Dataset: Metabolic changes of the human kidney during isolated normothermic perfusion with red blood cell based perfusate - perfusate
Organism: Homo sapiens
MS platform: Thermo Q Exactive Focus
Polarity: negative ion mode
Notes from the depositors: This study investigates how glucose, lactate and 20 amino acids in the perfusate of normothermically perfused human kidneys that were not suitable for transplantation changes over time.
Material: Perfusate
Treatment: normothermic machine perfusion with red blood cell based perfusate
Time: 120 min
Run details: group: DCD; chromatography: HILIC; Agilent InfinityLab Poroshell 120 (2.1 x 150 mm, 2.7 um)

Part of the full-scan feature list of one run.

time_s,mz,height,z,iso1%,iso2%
820,78.958,2.9e5,-,-,-
820,125.900,4.3e4,-,-,-
821,256.938,3.2e4,-,-,-
822,96.977,6.0e4,-,-,-
822,76.979,3.2e4,-,-,-
822,159.077,2.9e4,-,-,-
822,78.958,2.6e5,-,-,-
822,76.970,4.9e4,-,-,-
822,125.900,4.0e4,-,-,-
822,151.061,3.0e4,-,-,-
823,123.021,1.0e5,-,-,-
824,175.006,4.9e4,-,-,-
825,115.007,2.4e5,-,-,-
825,526.884,2.7e5,1,4,-
825,332.909,1.0e5,-,-,-
826,175.019,2.3e5,-,-,-
826,272.924,1.1e5,-,-,-
826,119.070,4.7e4,-,-,-
827,174.893,2.1e5,-,-,-
827,128.951,3.0e4,-,-,-
828,78.958,2.5e5,-,-,-
828,140.986,6.9e4,-,-,-
828,125.900,4.7e4,-,-,-
829,88.988,2.0e5,-,-,-
829,96.977,5.8e4,-,-,-
829,136.991,5.2e4,-,-,-
829,115.007,2.5e5,-,-,-
829,85.029,4.5e4,-,-,-
830,174.908,4.8e4,-,-,-
831,125.900,3.4e4,-,-,-
831,306.875,3.0e4,-,-,-
831,78.958,2.3e5,-,-,-
833,103.003,5.8e4,-,-,-
833,140.986,5.6e4,-,-,-
834,96.977,7.6e4,-,-,-
834,125.900,4.1e4,-,-,-
835,119.000,5.0e4,-,-,-
835,76.979,3.2e4,-,-,-
836,172.088,3.5e4,-,-,-
837,174.899,6.1e4,-,-,-
